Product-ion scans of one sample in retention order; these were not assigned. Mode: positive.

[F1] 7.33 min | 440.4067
102.092 (9)
123.043 (11)
123.077 (6)
175.147 (7)
179.067 (6)
221.107 (5)
237.109 (7)
251.122 (6)
267.118 (6)
283.263 (38)
284.267 (7)
295.150 (6)
300.279 (7)
340.318 (100)
341.319 (23)
385.173 (13)
440.408 (49)

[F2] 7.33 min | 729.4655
123.079 (7)
133.084 (4)
143.107 (5)
147.100 (5)
181.085 (3)
183.062 (3)
221.113 (3)
223.093 (4)
344.217 (3)
385.177 (3)
729.465 (100)

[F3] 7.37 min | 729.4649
87.044 (4)
89.060 (8)
101.061 (4)
133.086 (15)
295.105 (4)
296.160 (4)
351.176 (8)
729.459 (100)

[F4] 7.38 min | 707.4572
89.061 (9)
101.059 (3)
123.042 (3)
129.093 (5)
133.085 (9)
147.083 (3)
191.124 (3)
209.075 (3)
211.095 (3)
239.128 (3)
311.151 (2)
335.111 (2)
364.205 (3)
686.929 (3)
687.441 (2)
705.398 (4)
707.453 (100)

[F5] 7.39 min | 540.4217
102.090 (12)
123.039 (3)
123.082 (3)
123.116 (14)
124.117 (3)
133.084 (6)
163.073 (3)
181.081 (4)
209.115 (4)
235.132 (6)
237.118 (6)
239.110 (4)
279.121 (3)
283.262 (37)
284.273 (9)
295.151 (4)
311.143 (4)
340.264 (5)
340.319 (100)
341.322 (28)
366.341 (4)
367.336 (3)
409.217 (3)
538.266 (6)
540.419 (16)

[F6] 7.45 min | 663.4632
80.949 (2)
89.059 (6)
101.063 (2)
103.075 (5)
129.091 (4)
133.087 (4)
143.110 (2)
177.114 (2)
179.109 (3)
191.128 (3)
235.129 (2)
603.234 (4)
663.460 (100)

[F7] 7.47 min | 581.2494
85.064 (3)
87.046 (3)
133.086 (4)
137.058 (3)
147.101 (3)
177.112 (3)
179.104 (3)
199.089 (4)
213.113 (3)
237.112 (3)
277.111 (3)
277.141 (4)
281.109 (4)
283.111 (3)
340.323 (4)
429.272 (3)
557.342 (4)
579.309 (5)
579.377 (23)
581.252 (100)

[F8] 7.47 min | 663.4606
87.080 (2)
89.061 (3)
123.041 (2)
129.091 (3)
133.085 (7)
143.104 (2)
177.108 (2)
211.094 (2)
323.142 (2)
376.317 (3)
603.234 (5)
661.342 (2)
661.414 (2)
661.672 (2)
663.462 (100)

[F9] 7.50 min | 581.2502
85.068 (9)
89.062 (13)
103.075 (5)
123.081 (6)
154.976 (5)
181.083 (5)
209.080 (6)
235.131 (6)
251.122 (5)
335.220 (4)
365.144 (4)
437.254 (5)
578.398 (6)
579.315 (8)
579.364 (25)
581.247 (100)

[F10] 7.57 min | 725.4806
89.059 (5)
101.061 (3)
103.075 (3)
133.087 (6)
143.105 (3)
163.100 (5)
200.118 (3)
211.093 (5)
295.151 (3)
311.186 (3)
339.215 (3)
381.210 (4)
722.493 (5)
725.483 (100)

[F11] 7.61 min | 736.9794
143.107 (5)
209.078 (5)
267.115 (4)
339.181 (4)
383.176 (4)
465.257 (4)
733.466 (7)
733.802 (6)
736.978 (100)

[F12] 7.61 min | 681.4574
123.044 (5)
129.091 (8)
133.084 (6)
195.100 (4)
197.082 (8)
237.105 (8)
269.134 (5)
281.140 (4)
374.305 (6)
678.485 (7)
681.456 (100)

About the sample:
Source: Diceros bicornis
Instrument: maXis
Preparation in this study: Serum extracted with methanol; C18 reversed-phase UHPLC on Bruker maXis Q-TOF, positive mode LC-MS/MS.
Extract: methanol
Treatment: digested
Material: serum
Project: SD Zoo - Rhino serum - 2020
Repository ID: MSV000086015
